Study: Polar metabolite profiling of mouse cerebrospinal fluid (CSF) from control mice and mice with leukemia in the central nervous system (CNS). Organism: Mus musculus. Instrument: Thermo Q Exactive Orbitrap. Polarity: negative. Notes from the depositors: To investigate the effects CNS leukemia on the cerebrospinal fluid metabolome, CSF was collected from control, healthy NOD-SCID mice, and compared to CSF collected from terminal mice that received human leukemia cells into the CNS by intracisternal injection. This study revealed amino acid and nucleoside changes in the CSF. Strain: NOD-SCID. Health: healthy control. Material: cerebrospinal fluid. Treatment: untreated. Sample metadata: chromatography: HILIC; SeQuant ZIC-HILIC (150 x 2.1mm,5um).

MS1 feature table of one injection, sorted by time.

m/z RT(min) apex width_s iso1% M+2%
270.043 5.89 2.2e6 26 - -
395.015 5.89 1.8e6 27 - -
394.878 5.89 1.7e6 6 - -
181.992 5.89 1.5e6 16 - -
335.017 5.89 1.4e6 8 - -
323.981 5.89 1.2e6 8 - -
270.062 5.89 1.2e6 10 - -
365.994 5.89 9.5e5 8 - -
243.990 5.89 8.4e5 8 - -
246.067 5.89 7.7e5 6 - -
91.700 5.92 9.9e5 8 - -
94.981 5.95 4.6e6 30 - -
130.087 5.95 3.8e6 21 - -
154.985 5.95 2.7e6 11 - -
241.035 5.95 2.3e6 14 - -
148.994 5.95 2.2e6 19 - -
396.934 5.95 1.6e6 8 - -
395.057 5.95 1.2e6 8 - -
139.023 5.95 1.1e6 24 - -
156.996 5.95 1.0e6 13 - -
271.035 5.95 7.8e5 8 - -
394.916 5.97 1.6e6 19 - -
261.062 6.00 1.7e6 18 - -
394.909 6.00 1.4e6 13 - -
761.970 6.00 1.3e6 6 - -
289.029 6.00 8.3e5 5 - -
395.046 6.00 6.1e5 11 - -
261.989 6.00 5.2e5 13 - -
395.170 6.02 2.6e6 13 - -
124.040 6.02 9.7e5 6 - -
123.056 6.02 7.9e5 8 - -
271.045 6.02 5.4e5 5 - -
228.007 6.02 5.0e5 6 - -
626.954 6.05 7.4e5 32 - -
175.010 6.05 6.6e5 8 - -
395.758 6.05 6.6e5 6 - -
115.021 6.05 5.2e5 6 - -
245.015 6.07 3.2e6 48 - -
276.017 6.08 4.4e6 38 - -
395.995 6.08 2.4e6 21 - -
813.925 6.08 1.4e6 38 - -
146.046 6.08 8.4e5 14 - -
149.046 6.08 7.8e5 19 - -
372.958 6.08 6.4e5 8 - -
259.970 6.08 5.0e5 5 - -
365.000 6.10 4.5e5 8 - -
257.996 6.10 2.0e6 11 - -
116.035 6.10 1.1e6 11 - -
166.054 6.10 8.7e5 13 - -
119.035 6.13 1.1e6 14 - -
229.977 6.13 9.3e5 6 - -
124.987 6.13 6.7e5 6 - -
395.107 6.13 6.0e5 6 - -
305.970 6.13 4.7e5 5 - -
279.991 6.13 4.7e5 8 - -
316.040 6.15 1.9e6 44 - -
122.025 6.16 8.7e5 24 - -
243.051 6.16 7.8e5 4 - -
594.979 6.16 7.2e5 15 - -
349.060 6.16 6.5e5 7 - -
84.332 6.16 5.2e5 24 - -
395.060 6.16 4.4e5 8 - -
627.948 6.16 4.3e5 11 - -
258.004 6.16 4.2e5 6 - -
246.023 6.18 1.7e6 42 - -
277.009 6.18 1.5e6 24 - -
215.995 6.18 7.4e5 10 - -
102.020 6.18 6.3e5 6 - -
271.035 6.18 5.6e5 14 - -
253.035 6.18 4.4e5 3 - -
812.923 6.21 3.2e6 60 - -
394.885 6.21 8.7e5 5 - -
273.005 6.21 8.2e5 10 - -
131.035 6.21 8.1e5 16 - -
168.984 6.21 7.9e5 13 - -
394.826 6.21 7.7e5 6 - -
160.062 6.21 6.5e5 10 - -
198.986 6.21 5.6e5 10 - -
277.018 6.21 5.5e5 13 - -
161.036 6.21 5.4e5 6 - -
396.934 6.24 9.4e5 14 - -
761.970 6.24 9.2e5 14 - -
295.885 6.24 7.9e5 58 - -
146.018 6.24 6.8e5 6 - -
123.902 6.24 5.7e5 24 - -
303.053 6.26 1.0e6 15 - -
141.019 6.26 1.0e6 24 - -
417.950 6.26 5.8e5 10 - -
246.067 6.26 4.8e5 32 - -
258.976 6.26 4.6e5 13 - -
203.083 6.29 1.0e6 17 - -
85.029 6.29 9.0e5 21 - -
814.920 6.29 7.3e5 30 - -
120.999 6.29 5.7e5 24 - -
211.025 6.29 5.7e5 11 - -
84.332 6.29 5.1e5 14 - -
148.044 6.32 4.1e6 22 - -
394.762 6.32 1.6e6 17 - -
586.992 6.32 1.4e6 13 - -
395.015 6.32 1.1e6 16 - -
168.013 6.32 6.8e5 16 - -
509.015 6.32 6.3e5 17 - -
237.124 6.32 6.1e5 11 - -
492.983 6.32 5.6e5 6 - -
130.023 6.32 5.6e5 6 - -
274.980 6.32 5.2e5 6 - -
584.978 6.32 5.1e5 13 - -
154.058 6.34 2.4e6 21 - -
99.009 6.34 2.0e6 43 - -
136.040 6.34 1.6e6 68 - -
153.992 6.34 1.1e6 8 - -
287.058 6.34 8.0e5 4 - -
178.072 6.34 6.7e5 8 - -
366.971 6.34 4.8e5 27 - -
320.067 6.34 4.7e5 8 - -
394.878 6.36 6.4e5 3 - -
172.025 6.37 1.8e6 21 - -
394.757 6.37 1.8e6 13 - -
277.057 6.37 6.6e5 5 - -
89.002 6.37 6.1e5 10 - -
80.965 6.37 5.8e5 6 - -
269.031 6.37 5.4e5 3 - -
525.009 6.37 5.0e5 14 - -
171.005 6.39 3.6e6 33 - -
625.952 6.39 2.5e6 65 - -
395.169 6.39 1.2e6 6 - -
201.088 6.39 8.8e5 17 - -
127.015 6.39 7.2e5 21 - -
426.938 6.41 3.6e6 3 - -
394.901 6.41 6.3e5 8 - -
395.990 6.41 5.7e5 7 - -
566.978 6.42 1.1e6 32 32 -
148.033 6.42 6.5e5 11 - -
156.001 6.42 6.1e5 13 - -
243.051 6.42 5.5e5 10 - -
229.959 6.42 4.5e5 8 - -
159.030 6.45 3.7e6 25 - -
71.014 6.45 3.4e6 35 - -
100.040 6.45 2.6e6 44 - -
187.049 6.45 8.9e5 6 - -
154.963 6.45 6.0e5 11 - -
582.018 6.45 5.4e5 21 - -
834.904 6.45 5.0e5 14 - -
181.072 6.45 5.0e5 14 - -
98.025 6.47 1.1e6 33 - -
395.181 6.47 9.3e5 10 - -
627.949 6.47 5.4e5 17 - -
270.102 6.47 4.8e5 6 - -
427.940 6.49 5.5e5 22 - -
89.002 6.50 6.9e5 16 - -
237.062 6.50 5.7e5 8 - -
176.056 6.50 4.3e5 8 - -
584.018 6.52 8.5e5 18 - -
161.009 6.53 3.8e6 36 - -
243.032 6.53 2.9e6 27 10 -
286.919 6.53 1.8e6 51 - -
289.037 6.53 1.7e6 24 - -
458.902 6.53 1.5e6 51 - -
217.053 6.53 1.2e6 30 - -
275.058 6.53 8.7e5 14 - -
157.062 6.53 8.4e5 14 - -
288.918 6.53 8.1e5 41 - -
242.036 6.53 6.5e5 24 - -
306.967 6.53 6.3e5 16 - -
148.033 6.53 5.7e5 13 - -
394.749 6.53 5.6e5 11 - -
556.982 6.53 4.7e5 25 - -
242.078 6.53 4.3e5 16 - -
293.069 6.53 4.3e5 13 - -
235.046 6.55 8.3e5 22 - -
583.016 6.55 2.3e6 21 - -
115.021 6.55 1.4e6 25 - -
257.976 6.55 9.1e5 5 - -
139.051 6.55 8.9e5 19 - -
214.053 6.55 7.5e5 19 - -
146.018 6.55 6.7e5 32 - -
245.048 6.55 6.4e5 16 - -
297.883 6.55 6.1e5 16 - -
203.037 6.55 4.9e5 21 - -
158.046 6.55 4.5e5 17 - -
216.057 6.55 4.4e5 8 - -
337.042 6.57 1.4e6 16 - -
359.080 6.57 1.2e6 22 - -
395.169 6.58 7.4e5 11 - -
280.104 6.58 5.5e5 5 - -
142.051 6.58 5.3e5 10 - -
584.977 6.58 5.1e5 16 - -
219.068 6.58 4.7e5 10 - -
422.997 6.60 5.2e6 5 - -
379.007 6.60 3.1e6 6 - -
226.018 6.60 8.8e5 14 - -
262.046 6.61 1.1e6 22 - -
89.026 6.63 2.6e6 8 - -
149.046 6.63 5.1e5 13 - -
260.046 6.66 2.8e6 25 - -
163.061 6.66 2.7e6 21 - -
172.025 6.66 2.2e6 25 - -
141.019 6.66 1.3e6 5 - -
201.058 6.66 9.4e5 27 - -
394.761 6.66 7.1e5 11 - -
89.047 6.66 5.5e5 14 - -
355.052 6.69 1.1e6 40 19 -
277.074 6.69 7.9e5 14 - -
222.098 6.69 4.8e5 14 - -
198.041 6.71 7.4e5 33 - -
103.040 6.74 5.1e6 76 - -
75.009 6.74 4.8e6 33 - -
395.180 6.74 1.0e6 5 - -
395.995 6.74 9.3e5 9 - -
395.015 6.74 5.7e5 10 - -
307.004 6.74 5.3e5 5 - -
335.079 6.74 5.0e5 19 - -
231.990 6.74 4.8e5 4 - -
118.999 6.74 4.7e5 49 - -
179.056 6.76 1.2e6 54 - -
89.028 6.76 1.2e6 5 - -
111.009 6.79 3.8e6 14 - -
89.027 6.79 1.4e6 13 - -
243.062 6.79 1.4e6 16 17 -
460.901 6.82 8.1e5 45 16 -
221.067 6.84 7.2e5 16 - -
393.086 6.84 5.1e5 10 - -
155.010 6.90 2.6e6 27 - -
184.025 6.90 4.8e5 35 - -
111.020 6.92 8.9e5 30 - -
148.062 6.92 6.0e5 43 - -
569.986 6.92 4.9e5 16 - -
287.041 6.95 3.2e6 28 14 -
148.994 6.95 8.8e5 21 - -
173.001 6.98 7.3e5 8 - -
160.025 6.98 4.8e5 27 - -
306.064 7.00 7.9e5 15 - -
134.046 7.00 7.5e5 19 - -
451.074 7.00 7.3e5 19 - -
178.044 7.00 5.5e5 37 - -
568.983 7.02 1.2e6 25 - -
127.999 7.03 7.9e5 43 - -
435.079 7.05 5.0e5 19 28 -
173.002 7.06 9.7e5 10 - -
365.037 7.08 3.1e6 24 - -
173.017 7.08 7.9e5 10 - -
217.003 7.08 5.4e5 21 - -
168.030 7.08 4.8e5 32 - -
229.987 7.11 2.3e6 3 - -
422.996 7.11 4.9e5 4 - -
275.980 7.11 4.7e5 3 - -
421.063 7.11 4.4e5 14 - -
411.043 7.13 7.6e5 14 - -
201.026 7.14 2.0e6 29 - -
279.053 7.14 1.4e6 8 - -
430.018 7.14 1.4e6 20 - -
73.029 7.14 8.9e5 65 - -
290.069 7.14 7.8e5 8 - -
359.024 7.14 5.8e5 3 - -
266.999 7.14 5.3e5 5 - -
206.067 7.14 5.1e5 29 - -
397.025 7.14 5.0e5 23 - -
216.023 7.14 4.8e5 21 - -
191.039 7.14 4.6e5 18 - -
217.083 7.14 4.5e5 8 - -
351.074 7.16 4.6e6 14 14 -
306.053 7.16 1.5e6 14 - -
288.054 7.16 6.8e5 40 - -
280.104 7.16 6.3e5 12 - -
327.057 7.16 4.2e6 5 8 -
345.027 7.16 2.7e6 7 10 -
369.014 7.16 2.7e6 4 - -
350.078 7.16 1.2e6 14 - -
334.059 7.16 1.0e6 13 - -
403.089 7.16 7.3e5 12 - -
178.072 7.16 4.4e5 6 - -
295.056 7.18 7.0e5 19 - -
537.009 7.18 6.4e5 3 - -
359.043 7.18 6.1e5 20 - -
116.072 7.19 5.2e6 21 - -
465.070 7.19 2.5e6 8 10 -
290.057 7.19 2.1e6 5 - -
164.028 7.19 1.7e6 11 - -
433.080 7.19 1.5e6 8 - -
173.002 7.19 1.1e6 14 - -
386.973 7.19 8.9e5 6 - -
112.012 7.19 8.5e5 17 - -
283.046 7.19 8.5e5 7 - -
257.030 7.19 7.0e5 22 - -
473.075 7.19 6.2e5 6 - -
172.062 7.19 5.6e5 14 - -
506.083 7.19 5.4e5 9 - -
230.067 7.19 4.6e5 6 - -
379.069 7.21 2.0e6 6 - -
539.008 7.21 1.8e6 5 21 -
271.057 7.21 6.6e5 10 - -
318.064 7.21 5.6e5 6 - -
322.123 7.21 5.5e5 9 - -
373.059 7.21 5.2e5 8 - -
407.064 7.22 5.5e6 5 16 -
146.046 7.22 5.3e6 5 - -
263.041 7.22 5.3e6 22 - -
319.048 7.22 4.9e6 5 16 -
133.014 7.22 4.6e6 16 - -
187.072 7.22 4.4e6 6 - -
201.041 7.22 4.0e6 14 - -
292.011 7.22 3.8e6 6 13 -
507.080 7.22 3.4e6 4 11 -
435.059 7.22 3.4e6 5 16 -
362.042 7.22 3.3e6 3 - -
300.073 7.22 3.2e6 6 13 -
557.019 7.22 3.1e6 5 17 -
419.065 7.22 3.1e6 9 - -
393.049 7.22 3.0e6 6 14 92
313.057 7.22 2.9e6 5 - -
363.075 7.22 2.8e6 3 - -
437.075 7.22 2.8e6 4 - -
259.046 7.22 2.8e6 7 - -
364.070 7.22 2.7e6 6 16 -
246.030 7.22 2.5e6 6 - -
315.073 7.22 2.3e6 7 10 -
116.035 7.22 2.2e6 37 - -
421.080 7.22 2.0e6 4 - -
230.011 7.22 2.0e6 14 - -
389.073 7.22 2.0e6 10 24 78
389.054 7.22 1.9e6 7 - -
349.059 7.22 1.9e6 3 - -
169.018 7.22 1.9e6 8 - -
151.051 7.22 1.8e6 8 - -
406.068 7.22 1.8e6 4 - -
229.035 7.22 1.7e6 8 - -
479.085 7.22 1.7e6 5 - -
140.035 7.22 1.7e6 70 - -
203.056 7.22 1.7e6 10 - -
537.091 7.22 1.7e6 5 - -
152.035 7.22 1.6e6 10 - -
377.073 7.22 1.6e6 6 - -
333.047 7.22 1.6e6 8 - -
91.249 7.22 1.6e6 8 - -
147.066 7.22 1.5e6 10 - -
368.982 7.22 1.5e6 5 - -
122.007 7.22 1.5e6 8 - -
569.020 7.22 1.5e6 3 - -
463.090 7.22 1.4e6 5 - -
357.048 7.22 1.3e6 6 17 -
579.103 7.22 1.3e6 5 - -
588.040 7.22 1.2e6 6 28 -
495.081 7.22 1.2e6 7 - -
364.058 7.22 1.1e6 4 - -
275.004 7.22 1.1e6 13 - -
395.064 7.22 1.1e6 4 - -
320.080 7.22 1.1e6 4 - -
258.062 7.22 1.1e6 8 - -
274.057 7.22 1.1e6 8 - -
449.075 7.22 1.0e6 5 - -
403.069 7.22 1.0e6 8 - -
387.059 7.22 1.0e6 10 - -
451.091 7.22 1.0e6 6 - -
344.031 7.22 9.8e5 8 - -
434.063 7.22 9.6e5 5 - -
405.069 7.22 9.5e5 7 - -
345.064 7.22 9.4e5 6 - -
286.057 7.22 9.2e5 8 - -
378.074 7.22 9.2e5 3 - -
232.046 7.22 9.0e5 7 - -
447.060 7.22 8.9e5 12 - -
231.032 7.22 8.3e5 5 - -
347.063 7.22 7.9e5 14 - -
315.053 7.22 7.8e5 6 - -
156.030 7.22 7.7e5 22 - -
153.067 7.22 7.5e5 5 - -
288.073 7.22 7.4e5 6 - -
517.064 7.22 7.2e5 3 - -
215.056 7.22 6.9e5 13 - -
461.061 7.22 6.9e5 10 - -
271.027 7.22 6.8e5 5 - -
220.083 7.22 6.6e5 5 - -
276.073 7.22 6.3e5 14 - -
392.053 7.22 6.3e5 5 - -
274.038 7.22 6.2e5 5 - -
450.094 7.22 6.2e5 3 - -
421.100 7.22 5.8e5 5 - -
327.036 7.22 5.8e5 11 - -
273.062 7.22 5.7e5 12 - -
464.073 7.22 5.7e5 8 - -
557.986 7.22 5.6e5 5 - -
449.061 7.22 5.6e5 8 - -
462.094 7.22 5.5e5 5 - -
303.083 7.22 5.5e5 3 - -
315.027 7.22 5.5e5 3 - -
255.051 7.22 5.4e5 13 - -
409.080 7.22 5.3e5 6 - -
320.068 7.22 5.3e5 7 - -
478.089 7.22 5.3e5 5 - -
366.039 7.22 5.1e5 11 - -
375.075 7.22 5.0e5 5 - -
385.062 7.22 5.0e5 5 - -
127.040 7.22 4.7e5 27 - -
161.046 7.22 4.7e5 30 - -
452.041 7.22 4.6e5 3 - -
401.073 7.22 4.4e5 10 - -
348.064 7.22 4.2e5 3 - -
273.042 7.22 4.2e5 5 - -
418.080 7.22 4.2e5 8 - -
329.019 7.23 4.5e6 5 - -
